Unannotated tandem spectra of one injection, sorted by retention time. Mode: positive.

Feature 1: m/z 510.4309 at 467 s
MAJOR, above 10% of base peak: m/z 89.060 117.088 133.082 135.082 141.167 144.891 147.115 155.175 170.970 173.852 187.148 199.022 249.125 250.016 254.249 257.961 283.179 285.811 286.985 295.255 313.205 327.254 382.340 415.336 422.346 439.146 457.089 465.371 471.386 473.222 493.408 494.411 498.486 503.344 504.018 505.402

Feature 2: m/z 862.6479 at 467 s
MAJOR, above 10% of base peak: m/z 117.094 118.090 182.078 200.956 227.206 238.137 251.912 260.923 267.119 297.044 311.275 314.206 361.966 366.256 393.202 439.164 468.309 481.788 489.807 511.144 513.357 530.387 566.145 587.404 597.974 651.216 663.341 674.911 699.287 812.124 814.488 817.730 819.027 842.559 859.592 862.659

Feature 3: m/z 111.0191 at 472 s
MAJOR, above 10% of base peak: m/z 99.515 108.515 109.516

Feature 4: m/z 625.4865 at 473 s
MAJOR, above 10% of base peak: m/z 89.062 102.947 107.072 117.094 133.083 140.067 141.167 177.111 182.158 188.003 192.952 211.244 284.888 299.299 301.218 329.275 331.175 339.229 349.269 361.157 372.215 377.218 380.883 387.362 415.249 481.371 493.423 531.289 550.652 583.349 587.447 591.419 614.926 623.406 623.444 625.480

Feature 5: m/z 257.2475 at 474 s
MAJOR, above 10% of base peak: m/z 257.250
MINOR, below 10%: m/z 83.084 85.100 93.070 97.106 103.075 109.100 111.081 115.085 117.086 121.099 125.131 135.095 139.106 153.121 175.047 177.162 185.041 191.167 195.184 205.180 213.196 252.941

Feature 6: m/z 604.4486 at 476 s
MAJOR, above 10% of base peak: m/z 89.060 102.066 133.086 184.892 200.050 222.167 254.154 275.062 282.958 286.016 288.915 368.913 390.904 401.305 409.004 466.113 468.795 469.282 493.337 519.121 539.394 550.722 554.611 581.871 600.835 601.436 601.947 604.440
MINOR, below 10%: m/z 335.247 402.768 431.948 556.799 589.492

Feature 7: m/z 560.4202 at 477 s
MAJOR, above 10% of base peak: m/z 218.923 260.862 294.777 337.113 377.241 378.234 389.208 421.072 491.691 509.383 541.455 556.968 557.414 560.422
MINOR, below 10%: m/z 165.093 177.102 325.789 339.222 424.731 443.434 480.241 492.146 554.812 555.191

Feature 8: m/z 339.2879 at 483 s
MAJOR, above 10% of base peak: m/z 181.052 189.007 201.007 280.206 283.839 299.168 337.100 339.291
MINOR, below 10%: m/z 108.842

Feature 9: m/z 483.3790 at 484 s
MAJOR, above 10% of base peak: m/z 107.085 203.021 243.195 249.133 275.039 313.886 420.852 463.396 464.415 467.316 479.531 480.580 481.269 481.312 481.346 481.400 481.444 481.806 483.381
MINOR, below 10%: m/z 297.932 312.760

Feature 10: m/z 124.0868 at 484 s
MAJOR, above 10% of base peak: m/z 84.039 124.087

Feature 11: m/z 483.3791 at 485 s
MAJOR, above 10% of base peak: m/z 133.088 184.887 197.220 203.018 239.157 240.151 242.860 243.840 294.889 346.037 346.229 435.363 435.408 436.374 438.779 463.381 465.388 481.300 481.368 481.430 483.380
MINOR, below 10%: m/z 172.800 332.370 428.731 438.825 446.244 462.105 467.845 480.375

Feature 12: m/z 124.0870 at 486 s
MAJOR, above 10% of base peak: m/z 84.043 124.088

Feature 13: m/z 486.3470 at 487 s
MAJOR, above 10% of base peak: m/z 123.041 134.018 215.127 225.045 258.233 261.068 276.802 298.883 318.794 325.936 329.174 398.998 406.791 426.794 442.823 445.198 445.362 467.350 479.426 483.370 483.929 484.371 486.350

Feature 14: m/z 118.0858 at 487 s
MAJOR, above 10% of base peak: m/z 117.122 118.085

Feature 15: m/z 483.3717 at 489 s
MAJOR, above 10% of base peak: m/z 125.024 133.088 151.098 153.126 196.863 208.915 237.220 239.141 240.234 243.157 244.847 258.901 261.145 278.913 295.087 314.891 315.229 316.222 337.120 341.316 343.162 353.203 382.421 383.335 403.318 421.080 421.827 423.339 426.728 463.409 464.402 467.371 480.184 481.251 481.361 483.378

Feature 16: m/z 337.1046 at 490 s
MAJOR, above 10% of base peak: m/z 101.056 125.026 182.897 189.957 190.969 202.877 218.864 291.886 318.790 332.156

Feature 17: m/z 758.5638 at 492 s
MAJOR, above 10% of base peak: m/z 97.067 122.053 133.090 211.253 287.188 292.943 309.216 310.273 313.288 315.239 316.226 326.809 339.179 370.239 396.806 437.307 480.703 496.725 521.379 546.383 579.515 579.869 601.070 617.088 623.460 625.790 633.407 636.397 655.745 676.456 685.457 687.379 691.356 712.035 741.536 758.562

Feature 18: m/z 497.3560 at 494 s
MAJOR, above 10% of base peak: m/z 87.044 132.992 158.972 165.090 184.892 193.154 193.198 226.943 229.149 242.854 243.843 247.129 270.960 272.169 273.183 280.265 299.268 348.794 362.928 381.283 382.806 383.842 404.749 413.208 424.830 439.942 460.995 477.409 478.321 495.326 495.375

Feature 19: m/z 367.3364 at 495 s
MAJOR, above 10% of base peak: m/z 81.072 106.914 106.990 107.087 109.060 123.122 147.115 157.102 161.129 175.144 187.151 219.223 227.185 231.085 232.014 248.954 282.230 293.011 314.817 320.860 350.939 364.972 365.139 365.276
MINOR, below 10%: m/z 76.983

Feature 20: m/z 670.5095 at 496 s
MAJOR, above 10% of base peak: m/z 83.084 123.118 133.086 145.123 158.125 175.136 177.112 182.897 186.124 196.124 205.140 241.039 269.864 301.207 313.267 339.955 353.813 374.285 400.223 416.755 455.216 456.124 460.725 468.757 476.835 483.089 520.857 538.240 547.866 558.827 626.486 626.695 628.189 653.501 659.884 670.511

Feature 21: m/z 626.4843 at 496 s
MAJOR, above 10% of base peak: m/z 121.003 168.035 177.111 185.885 188.074 248.020 285.052 286.016 286.282 295.808 300.294 301.207 322.392 330.954 342.820 352.793 363.242 371.223 410.746 456.825 496.424 500.681 521.801 529.815 530.812 532.733 538.143 541.996 557.583 579.878 609.496 611.471 623.484 624.509 626.481
MINOR, below 10%: m/z 442.694

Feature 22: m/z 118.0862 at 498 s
MAJOR, above 10% of base peak: m/z 118.086 118.125 118.388

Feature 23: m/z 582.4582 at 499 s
MAJOR, above 10% of base peak: m/z 117.021 133.086 134.090 140.064 174.190 174.939 175.131 177.118 183.206 185.891 211.250 221.146 227.239 251.123 284.817 295.118 299.299 329.203 336.267 341.140 347.155 356.199 375.425 381.295 414.797 451.813 468.679 537.429 538.457 545.027 565.434 565.464 565.975 567.437 579.744 582.457

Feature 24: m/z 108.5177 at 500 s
MAJOR, above 10% of base peak: m/z 74.938 87.940 88.007 91.963 92.948 97.008 98.013 102.965 105.995 106.014 107.015
MINOR, below 10%: m/z 105.113

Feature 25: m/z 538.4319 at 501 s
MAJOR, above 10% of base peak: m/z 89.058 104.007 133.083 177.123 184.892 198.862 200.945 208.913 218.920 254.975 283.183 283.912 295.224 299.289 322.910 327.200 360.783 380.298 390.766 401.006 410.783 422.795 426.724 427.912 446.722 447.265 452.721 469.377 478.847 493.403 494.417 521.406 527.981 534.478 536.323 538.431

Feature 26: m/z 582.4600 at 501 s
MAJOR, above 10% of base peak: m/z 90.059 90.973 177.102 178.114 183.209 218.917 249.943 252.868 315.283 344.120 350.798 378.892 391.863 394.781 417.778 421.288 421.350 426.351 427.275 442.761 465.101 515.833 527.351 565.138 565.464 566.485 566.736 579.404 580.055 582.458
MINOR, below 10%: m/z 111.864

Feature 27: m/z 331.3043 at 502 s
MAJOR, above 10% of base peak: m/z 99.061 131.084 135.114 149.059 162.918 180.918 195.209 200.857 200.956 219.882 236.022 240.918 284.811 288.905 313.932 314.288 329.239 331.308

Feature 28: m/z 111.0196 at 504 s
MAJOR, above 10% of base peak: m/z 79.996 88.004 88.022 96.016 97.009 99.954 100.008 109.021 111.019

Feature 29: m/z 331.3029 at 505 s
MAJOR, above 10% of base peak: m/z 113.129 121.072 127.105 147.091 149.060 162.908 165.123 172.889 180.921 184.889 187.951 235.064 245.220 264.991 268.892 273.222 279.166 284.817 293.266 302.831 313.291 329.192 329.232 331.302

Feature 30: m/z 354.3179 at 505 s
MAJOR, above 10% of base peak: m/z 99.061 99.075 117.072 121.064 125.131 173.986 226.951 230.149 242.848 251.908 296.332 301.214 308.901 313.288 315.106 331.304 349.303 352.300 354.320
MINOR, below 10%: m/z 197.958

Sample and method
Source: Homo sapiens
MS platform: maXis
This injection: clinical group: healthy; treatment: personal products before study; method: C18 positive ESI, maXis Q-TOF; time: week 0.5; material: skin swab, Armpit
Project: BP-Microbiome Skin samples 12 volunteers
